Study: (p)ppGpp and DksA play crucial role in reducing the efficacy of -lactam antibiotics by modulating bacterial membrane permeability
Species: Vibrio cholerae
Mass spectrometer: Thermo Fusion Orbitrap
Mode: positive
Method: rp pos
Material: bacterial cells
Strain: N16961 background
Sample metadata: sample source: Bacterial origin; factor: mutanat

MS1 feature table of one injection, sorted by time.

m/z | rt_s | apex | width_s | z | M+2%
381.1018 | 100 | 7.5e3 | 7 | - | -
229.1547 | 100 | 6.5e3 | 12 | - | -
469.0989 | 100 | 4.4e3 | 11 | - | -
224.1142 | 100 | 4.3e3 | 9 | - | -
197.1150 | 100 | 4.2e3 | 16 | - | -
255.1956 | 100 | 3.8e3 | 12 | - | -
142.1309 | 100 | 3.7e3 | 16 | - | -
175.0017 | 102 | 2.1e4 | 11 | - | -
138.0429 | 102 | 1.6e4 | 11 | - | -
185.1285 | 102 | 1.0e4 | 9 | - | -
163.1482 | 102 | 6.9e3 | 191 | - | -
166.0944 | 102 | 6.7e3 | 174 | - | -
297.2789 | 102 | 5.2e3 | 30 | - | -
296.0634 | 102 | 5.1e3 | 7 | - | -
97.0078 | 102 | 4.8e3 | 16 | - | -
250.1299 | 102 | 4.3e3 | 9 | - | -
139.1393 | 102 | 4.0e3 | 19 | - | -
81.0530 | 102 | 2.9e3 | 16 | - | -
149.0449 | 104 | 9.5e3 | 129 | - | -
419.2630 | 104 | 6.0e3 | 7 | - | -
282.2792 | 104 | 5.4e3 | 87 | - | -
129.0541 | 105 | 8.1e3 | 53 | - | -
183.1015 | 105 | 7.5e3 | 14 | - | -
224.0778 | 105 | 7.5e3 | 16 | - | -
184.9693 | 105 | 5.8e3 | 48 | - | -
159.0652 | 105 | 5.0e3 | 41 | - | -
276.1384 | 105 | 4.8e3 | 12 | - | -
141.0547 | 105 | 3.7e3 | 25 | - | -
181.0711 | 105 | 3.7e3 | 21 | - | -
152.0165 | 105 | 3.4e3 | 23 | - | -
161.1326 | 105 | 3.3e3 | 27 | - | -
267.2320 | 105 | 3.1e3 | 16 | - | -
163.0615 | 107 | 2.8e4 | 12 | - | -
167.0554 | 107 | 1.2e4 | 147 | - | -
421.3222 | 107 | 6.4e3 | 126 | - | -
152.0319 | 109 | 2.2e4 | 12 | 1 | -
344.0911 | 109 | 6.8e3 | 18 | - | -
93.0128 | 109 | 4.5e3 | 62 | - | -
131.9505 | 109 | 4.2e3 | 14 | - | -
239.1490 | 109 | 3.4e3 | 14 | - | -
299.0618 | 111 | 2.6e4 | 186 | - | -
162.0584 | 111 | 1.9e4 | 9 | - | -
130.9652 | 111 | 1.7e4 | 12 | - | -
255.2683 | 111 | 1.1e4 | 186 | - | -
179.1066 | 111 | 5.6e3 | 48 | - | -
375.1016 | 111 | 5.3e3 | 43 | - | -
259.2268 | 111 | 5.2e3 | 53 | - | -
332.1453 | 111 | 4.5e3 | 11 | - | -
107.9669 | 111 | 4.2e3 | 18 | - | -
136.0758 | 111 | 3.6e3 | 14 | - | -
95.0493 | 111 | 3.5e3 | 21 | - | -
236.2092 | 111 | 3.3e3 | 16 | - | -
189.1638 | 111 | 3.3e3 | 18 | - | -
193.1587 | 112 | 2.8e4 | 266 | - | -
290.1347 | 112 | 2.2e4 | 12 | - | -
183.1014 | 112 | 1.0e4 | 9 | - | -
246.1166 | 112 | 8.4e3 | 14 | - | -
248.9674 | 112 | 6.3e3 | 35 | - | -
225.0429 | 112 | 6.3e3 | 184 | - | -
195.1380 | 112 | 5.8e3 | 117 | - | -
218.2196 | 112 | 5.7e3 | 44 | - | -
256.1115 | 112 | 4.5e3 | 9 | - | -
155.1342 | 112 | 4.2e3 | 19 | - | -
166.0724 | 114 | 8.9e3 | 9 | - | -
93.0700 | 114 | 8.6e3 | 239 | - | -
115.0389 | 114 | 8.0e3 | 14 | - | -
223.1603 | 114 | 5.9e3 | 44 | - | -
133.0347 | 114 | 5.8e3 | 53 | - | -
225.1961 | 114 | 5.3e3 | 12 | - | -
289.2375 | 114 | 4.4e3 | 30 | - | -
302.1721 | 114 | 4.0e3 | 12 | - | -
285.2425 | 114 | 3.8e3 | 14 | - | -
158.0029 | 114 | 3.2e3 | 12 | - | -
130.9652 | 116 | 1.7e4 | 9 | - | -
141.0910 | 116 | 1.1e4 | 34 | - | -
233.1132 | 116 | 9.3e3 | 11 | - | -
298.0861 | 116 | 9.1e3 | 55 | - | -
253.1800 | 116 | 3.3e3 | 25 | - | -
124.1202 | 116 | 3.3e3 | 23 | - | -
158.1540 | 118 | 2.8e4 | 12 | - | -
145.1224 | 118 | 2.6e4 | 177 | - | -
225.0605 | 118 | 2.2e4 | 188 | - | -
198.9849 | 118 | 1.3e4 | 62 | - | -
227.9383 | 118 | 1.0e4 | 46 | - | -
129.0547 | 118 | 7.3e3 | 66 | - | -
354.0576 | 118 | 6.1e3 | 16 | - | -
664.1166 | 118 | 5.8e3 | 12 | - | -
255.1721 | 118 | 5.7e3 | 44 | - | -
146.0812 | 118 | 5.4e3 | 94 | - | -
235.1540 | 118 | 5.2e3 | 74 | - | -
97.0077 | 118 | 4.9e3 | 11 | - | -
100.1122 | 118 | 4.7e3 | 25 | - | -
205.1224 | 118 | 4.2e3 | 37 | - | -
189.1121 | 118 | 4.0e3 | 16 | - | -
144.1101 | 118 | 3.8e3 | 19 | - | -
195.9665 | 118 | 3.6e3 | 19 | - | -
306.2428 | 118 | 3.6e3 | 27 | - | -
226.1590 | 118 | 3.4e3 | 46 | - | -
617.1970 | 118 | 2.9e3 | 7 | - | -
266.0424 | 120 | 2.2e4 | 9 | - | -
270.0139 | 120 | 1.8e4 | 7 | - | -
249.1850 | 120 | 1.7e4 | 172 | - | -
167.9716 | 120 | 6.7e3 | 32 | - | -
359.3157 | 120 | 4.6e3 | 11 | - | -
113.0234 | 120 | 4.1e3 | 97 | - | -
115.1118 | 121 | 2.5e4 | 188 | - | -
205.1951 | 121 | 2.0e4 | 221 | - | -
200.1758 | 121 | 1.5e4 | 9 | - | -
139.0503 | 121 | 1.1e4 | 9 | - | -
239.0950 | 121 | 1.1e4 | 43 | - | -
71.0493 | 121 | 1.0e4 | 220 | - | -
285.1912 | 121 | 7.5e3 | 34 | - | -
193.1223 | 121 | 7.1e3 | 37 | - | -
207.2108 | 121 | 5.4e3 | 60 | - | -
181.0282 | 121 | 4.5e3 | 62 | - | -
241.1799 | 121 | 4.1e3 | 25 | - | -
106.0042 | 121 | 3.6e3 | 14 | - | -
143.0816 | 121 | 3.3e3 | 19 | - | -
463.1309 | 123 | 1.5e4 | 356 | - | -
136.9532 | 123 | 1.4e4 | 99 | - | -
357.0670 | 123 | 7.4e3 | 221 | - | -
163.0182 | 123 | 7.0e3 | 74 | - | -
203.0080 | 123 | 5.9e3 | 7 | - | -
189.0006 | 123 | 5.9e3 | 23 | - | -
307.1905 | 123 | 5.9e3 | 165 | - | -
218.1217 | 123 | 5.0e3 | 11 | - | -
520.1391 | 123 | 4.6e3 | 41 | - | -
442.3011 | 123 | 4.0e3 | 18 | - | -
313.2141 | 123 | 3.3e3 | 12 | - | -
133.0860 | 125 | 3.3e4 | 347 | - | -
556.1379 | 125 | 1.2e4 | 23 | - | -
170.0812 | 125 | 1.1e4 | 7 | - | -
279.0745 | 125 | 8.2e3 | 21 | - | -
79.0544 | 125 | 8.0e3 | 174 | - | -
237.1848 | 125 | 5.7e3 | 16 | - | -
278.1833 | 125 | 4.8e3 | 119 | - | -
107.0009 | 125 | 4.2e3 | 35 | - | -
174.0761 | 125 | 4.2e3 | 39 | - | -
594.1583 | 125 | 4.0e3 | 14 | - | -
190.0710 | 127 | 1.6e4 | 12 | - | -
259.1037 | 127 | 1.5e4 | 11 | - | -
169.1587 | 127 | 1.1e4 | 433 | - | -
126.0551 | 127 | 6.7e3 | 323 | - | -
137.0597 | 127 | 6.4e3 | 25 | - | -
165.1387 | 127 | 6.3e3 | 232 | - | -
258.2509 | 127 | 5.6e3 | 133 | - | -
96.0890 | 127 | 4.6e3 | 25 | - | -
212.0530 | 128 | 2.1e4 | 11 | - | -
187.0088 | 128 | 2.0e4 | 12 | - | -
188.1156 | 128 | 1.2e4 | 16 | - | -
203.1795 | 128 | 7.6e3 | 353 | - | -
281.0119 | 128 | 5.7e3 | 9 | - | -
283.2130 | 128 | 5.0e3 | 25 | - | -
464.1307 | 128 | 4.9e3 | 80 | - | -
218.9587 | 130 | 3.2e4 | 11 | - | -
321.9983 | 130 | 3.1e4 | 9 | - | -
281.0246 | 130 | 3.0e4 | 9 | - | -
174.9914 | 130 | 2.7e4 | 11 | - | -
293.0449 | 130 | 2.5e4 | 9 | - | -
207.0080 | 130 | 2.4e4 | 11 | - | -
119.0340 | 130 | 2.0e4 | 9 | - | -
249.9771 | 130 | 1.9e4 | 11 | - | -
221.0237 | 130 | 1.9e4 | 9 | - | -
87.0442 | 130 | 1.7e4 | 278 | - | -
220.9969 | 130 | 1.5e4 | 11 | - | -
415.0161 | 130 | 1.4e4 | 9 | - | -
296.9895 | 130 | 1.4e4 | 11 | - | -
73.0286 | 130 | 1.4e4 | 11 | - | -
401.0273 | 130 | 1.1e4 | 9 | - | -
303.0065 | 130 | 1.1e4 | 9 | - | -
277.0405 | 130 | 1.0e4 | 7 | - | -
373.1899 | 130 | 9.8e3 | 11 | - | -
235.9614 | 130 | 9.7e3 | 9 | - | -
326.9566 | 130 | 9.1e3 | 7 | - | -
372.9844 | 130 | 9.1e3 | 9 | - | -
239.0342 | 130 | 8.6e3 | 9 | - | -
436.9981 | 130 | 8.6e3 | 9 | - | -
208.9299 | 130 | 7.7e3 | 11 | - | -
205.0194 | 130 | 7.2e3 | 9 | - | -
221.9822 | 130 | 7.2e3 | 7 | - | -
247.0490 | 130 | 7.1e3 | 7 | - | -
261.0275 | 130 | 6.8e3 | 7 | - | -
188.9974 | 130 | 6.5e3 | 9 | - | -
193.0020 | 130 | 5.8e3 | 7 | - | -
118.0500 | 130 | 5.2e3 | 85 | - | -
394.3470 | 130 | 5.1e3 | 80 | - | -
190.9638 | 130 | 5.0e3 | 9 | - | -
375.2239 | 130 | 4.1e3 | 12 | - | -
357.2122 | 130 | 3.8e3 | 7 | - | -
407.9988 | 132 | 1.4e4 | 7 | - | -
286.0899 | 132 | 1.1e4 | 9 | - | -
179.0131 | 132 | 1.1e4 | 9 | - | -
477.2278 | 132 | 7.0e3 | 7 | - | -
286.2823 | 132 | 4.7e3 | 51 | - | -
229.1799 | 132 | 4.5e3 | 43 | - | -
251.2006 | 132 | 4.3e3 | 55 | - | -
177.0244 | 132 | 4.0e3 | 7 | - | -
203.0855 | 134 | 1.1e4 | 12 | - | -
203.1836 | 134 | 1.1e4 | 14 | - | -
203.0811 | 134 | 6.1e3 | 12 | - | -
169.0860 | 134 | 5.1e3 | 92 | - | -
203.1431 | 134 | 5.0e3 | 80 | - | -
136.1050 | 134 | 4.7e3 | 87 | - | -
159.1380 | 135 | 1.1e4 | 195 | - | -
209.1900 | 135 | 9.7e3 | 92 | - | -
225.2213 | 135 | 8.9e3 | 128 | - | -
75.0806 | 135 | 8.8e3 | 115 | - | -
183.1015 | 135 | 8.3e3 | 21 | - | -
256.9905 | 135 | 8.0e3 | 11 | - | -
91.0391 | 135 | 7.8e3 | 170 | - | -
424.1022 | 135 | 6.6e3 | 23 | - | -
191.1794 | 135 | 5.7e3 | 81 | - | -
237.1842 | 135 | 5.4e3 | 32 | - | -
215.2006 | 135 | 5.4e3 | 140 | - | -
131.0703 | 135 | 5.3e3 | 133 | - | -
139.1393 | 135 | 4.3e3 | 76 | - | -
172.1414 | 135 | 4.2e3 | 73 | - | -
117.1023 | 135 | 4.1e3 | 37 | - | -
111.0234 | 137 | 2.0e4 | 119 | - | -
299.0793 | 137 | 1.7e4 | 97 | - | -
108.0809 | 137 | 7.5e3 | 214 | - | -
218.2196 | 137 | 6.4e3 | 101 | - | -
239.2370 | 137 | 6.4e3 | 172 | - | -
83.0493 | 137 | 5.0e3 | 73 | - | -
313.2738 | 137 | 4.9e3 | 94 | - | -
133.1012 | 139 | 1.3e4 | 115 | - | -
299.2945 | 139 | 9.9e3 | 89 | - | -
374.1030 | 139 | 9.8e3 | 57 | - | -
90.0632 | 139 | 4.6e3 | 73 | - | -
313.2141 | 139 | 4.2e3 | 23 | - | -
149.9611 | 141 | 3.4e4 | 158 | - | -
106.9921 | 141 | 1.0e4 | 60 | - | -
256.2352 | 141 | 9.4e3 | 193 | - | -
135.9454 | 141 | 8.2e3 | 76 | - | -
265.2527 | 141 | 6.9e3 | 184 | - | -
97.0077 | 141 | 5.6e3 | 51 | - | -
392.2878 | 141 | 5.3e3 | 25 | - | -
225.1961 | 141 | 4.9e3 | 53 | - | -
236.2090 | 141 | 4.4e3 | 11 | - | -
270.2509 | 141 | 4.3e3 | 21 | - | -
217.2162 | 143 | 3.5e4 | 205 | - | -
277.1799 | 143 | 2.3e4 | 294 | - | -
157.1587 | 143 | 1.8e4 | 198 | - | -
130.9652 | 143 | 1.6e4 | 11 | - | -
221.1900 | 143 | 1.5e4 | 473 | - | -
223.2056 | 143 | 1.4e4 | 55 | - | -
152.9975 | 143 | 1.3e4 | 120 | - | -
139.1482 | 143 | 1.0e4 | 228 | - | -
356.0692 | 143 | 1.0e4 | 78 | - | -
277.2649 | 143 | 8.6e3 | 55 | - | -
259.2268 | 143 | 7.5e3 | 85 | - | -
430.0886 | 143 | 6.0e3 | 55 | - | -
468.1021 | 143 | 6.0e3 | 101 | - | -
161.9696 | 143 | 4.9e3 | 85 | - | -
255.1955 | 143 | 4.9e3 | 89 | - | -
80.9480 | 143 | 4.6e3 | 12 | - | -
112.0758 | 143 | 4.3e3 | 23 | - | -
256.1601 | 143 | 4.2e3 | 32 | - | -
141.0910 | 144 | 1.3e4 | 18 | - | -
281.0512 | 144 | 1.2e4 | 138 | - | -
213.2213 | 144 | 8.3e3 | 188 | - | -
171.1016 | 144 | 7.7e3 | 27 | - | -
100.0839 | 144 | 7.1e3 | 241 | - | -
76.0395 | 144 | 6.1e3 | 108 | - | -
146.9376 | 144 | 5.8e3 | 74 | - | -
131.1067 | 144 | 5.4e3 | 124 | - | -
187.0965 | 144 | 5.1e3 | 120 | - | -
107.9669 | 144 | 4.7e3 | 34 | - | -
143.9969 | 144 | 4.5e3 | 14 | - | -
278.2327 | 144 | 4.2e3 | 16 | - | -
594.1578 | 144 | 2.7e3 | 9 | - | -
115.0755 | 146 | 2.8e4 | 519 | - | -
113.0347 | 146 | 2.3e4 | 16 | - | -
177.9560 | 146 | 2.2e4 | 135 | - | -
245.0768 | 146 | 1.4e4 | 11 | - | -
227.2370 | 146 | 1.3e4 | 106 | - | -
163.1118 | 146 | 1.1e4 | 174 | - | -
277.2487 | 146 | 9.5e3 | 89 | - | -
115.0387 | 146 | 7.7e3 | 12 | - | -
284.2666 | 146 | 7.7e3 | 314 | - | -
243.2319 | 146 | 5.9e3 | 151 | - | -
141.0659 | 146 | 4.5e3 | 18 | - | -
158.0812 | 146 | 3.4e3 | 16 | - | -
130.1308 | 146 | 3.2e3 | 19 | - | -
267.0588 | 148 | 1.7e4 | 12 | - | -
111.0442 | 148 | 9.3e3 | 103 | - | -
164.9481 | 148 | 8.8e3 | 67 | - | -
163.0182 | 148 | 8.2e3 | 48 | - | -
175.1117 | 148 | 4.5e3 | 16 | - | -
175.1482 | 148 | 4.4e3 | 104 | - | -
329.0293 | 148 | 3.7e3 | 7 | - | -
217.1588 | 148 | 2.8e3 | 11 | - | -
224.0670 | 150 | 1.4e4 | 151 | - | -
167.1067 | 150 | 1.4e4 | 163 | - | -
77.0599 | 150 | 9.0e3 | 161 | - | -
163.9403 | 150 | 8.5e3 | 92 | - | -
125.1326 | 150 | 8.3e3 | 101 | - | -
373.0806 | 150 | 8.0e3 | 151 | - | -
155.0703 | 150 | 5.7e3 | 193 | - | -
297.2788 | 150 | 4.6e3 | 32 | - | -
100.1122 | 150 | 4.3e3 | 37 | - | -
143.0339 | 150 | 4.1e3 | 21 | - | -
171.1744 | 151 | 1.0e4 | 156 | - | -
132.9983 | 151 | 9.6e3 | 133 | - | -
115.0388 | 151 | 6.6e3 | 37 | - | -
225.1851 | 151 | 5.6e3 | 211 | - | -
241.2526 | 151 | 5.3e3 | 44 | - | -
165.1274 | 151 | 5.1e3 | 140 | - | -
142.1672 | 151 | 4.8e3 | 23 | - | -
252.1887 | 151 | 3.5e3 | 34 | - | -
177.1274 | 151 | 2.4e3 | 12 | - | -
105.0034 | 153 | 2.8e4 | 131 | - | -
257.2475 | 153 | 2.7e4 | 159 | - | -
120.9809 | 153 | 2.4e4 | 159 | - | -
449.1132 | 153 | 1.6e4 | 351 | - | -
199.2056 | 153 | 1.4e4 | 227 | - | -
125.0026 | 153 | 1.0e4 | 48 | - | -
84.0809 | 153 | 5.0e3 | 113 | - | -
121.0166 | 153 | 4.2e3 | 9 | - | -
247.2057 | 153 | 3.4e3 | 9 | - | -
95.0493 | 153 | 3.4e3 | 14 | - | -
372.1059 | 155 | 3.4e4 | 227 | - | -
224.0633 | 155 | 3.2e4 | 200 | - | -
165.0546 | 155 | 3.1e4 | 12 | - | -
141.1275 | 155 | 3.0e4 | 285 | - | -
136.0757 | 155 | 1.9e4 | 12 | - | -
86.9929 | 155 | 1.5e4 | 78 | - | -
535.1884 | 155 | 1.2e4 | 18 | - | -
369.3517 | 155 | 8.6e3 | 60 | - | -
123.0441 | 155 | 7.4e3 | 30 | - | -
143.0816 | 155 | 5.0e3 | 18 | - | -
383.1676 | 155 | 4.2e3 | 32 | - | -
206.1985 | 155 | 4.1e3 | 19 | - | -
301.0587 | 155 | 4.1e3 | 27 | - | -
136.1203 | 155 | 4.0e3 | 28 | - | -
95.0605 | 155 | 3.5e3 | 19 | - | -
266.9780 | 155 | 3.4e3 | 16 | - | -
272.2302 | 155 | 3.2e3 | 32 | - | -
118.9427 | 157 | 2.8e4 | 122 | - | -
143.1179 | 157 | 8.0e3 | 16 | - | -
193.1222 | 157 | 7.2e3 | 46 | - | -
201.1849 | 157 | 5.8e3 | 87 | - | -
253.2526 | 157 | 5.6e3 | 122 | - | -
431.0682 | 157 | 5.4e3 | 145 | - | -
103.0391 | 157 | 5.2e3 | 58 | - | -
203.1067 | 157 | 4.6e3 | 25 | - | -
112.0839 | 157 | 3.9e3 | 12 | - | -
113.0962 | 159 | 2.8e4 | 252 | - | -
241.2049 | 159 | 4.8e3 | 23 | - | -
520.1388 | 159 | 4.2e3 | 11 | - | -
205.0641 | 160 | 2.8e4 | 9 | - | -
101.0962 | 160 | 2.6e4 | 197 | - | -
82.0734 | 160 | 1.3e4 | 431 | - | -
151.1482 | 160 | 8.1e3 | 241 | - | -
107.0493 | 160 | 7.6e3 | 113 | - | -
406.3528 | 160 | 6.4e3 | 7 | - | -
151.0088 | 160 | 4.8e3 | 44 | - | -
225.1486 | 160 | 4.1e3 | 62 | - | -
142.1308 | 160 | 3.8e3 | 27 | - | -
129.1275 | 162 | 3.1e4 | 507 | - | -
271.2632 | 162 | 2.0e4 | 181 | - | -
285.2788 | 162 | 1.7e4 | 138 | - | -
134.9869 | 162 | 1.5e4 | 115 | - | -
133.1012 | 162 | 1.2e4 | 16 | - | -
141.0910 | 162 | 1.0e4 | 25 | - | -
167.9716 | 162 | 6.8e3 | 87 | - | -
171.1016 | 162 | 6.4e3 | 44 | - | -
129.0659 | 162 | 5.3e3 | 73 | - | -
203.1431 | 162 | 5.2e3 | 69 | - | -
72.0890 | 162 | 4.3e3 | 16 | - | -
75.0442 | 164 | 2.4e4 | 214 | - | -
298.0820 | 164 | 2.4e4 | 161 | - | -
375.0952 | 164 | 1.6e4 | 163 | - | -
119.0856 | 164 | 1.5e4 | 182 | - | -
229.2162 | 164 | 9.9e3 | 214 | - | -
211.2057 | 164 | 6.1e3 | 182 | - | -
586.1187 | 164 | 6.0e3 | 23 | - | -
117.0547 | 164 | 5.9e3 | 105 | - | -
300.0613 | 164 | 5.8e3 | 136 | - | -
375.1015 | 164 | 4.6e3 | 34 | - | -
359.3156 | 164 | 3.8e3 | 7 | - | -
135.1169 | 166 | 2.9e4 | 397 | - | -
143.1431 | 166 | 1.9e4 | 202 | - | -
151.0754 | 166 | 1.3e4 | 168 | - | -
237.2213 | 166 | 1.3e4 | 390 | - | -
197.1900 | 166 | 8.3e3 | 214 | - | -
122.0682 | 166 | 7.9e3 | 193 | - | -
143.9590 | 166 | 4.9e3 | 21 | - | -
100.0758 | 166 | 4.8e3 | 23 | - | -
234.9517 | 166 | 4.4e3 | 35 | - | -
442.3011 | 166 | 4.3e3 | 30 | - | -
83.0493 | 166 | 4.1e3 | 16 | - | -
158.0812 | 166 | 3.4e3 | 21 | - | -
617.1979 | 166 | 2.9e3 | 11 | - | -
274.1761 | 167 | 3.3e4 | 16 | 1 | -
185.1649 | 167 | 1.4e4 | 14 | - | -
464.1434 | 167 | 1.1e4 | 330 | - | -
173.1536 | 167 | 6.9e3 | 154 | - | -
322.1069 | 167 | 5.6e3 | 9 | - | -
116.0166 | 167 | 4.3e3 | 9 | - | -
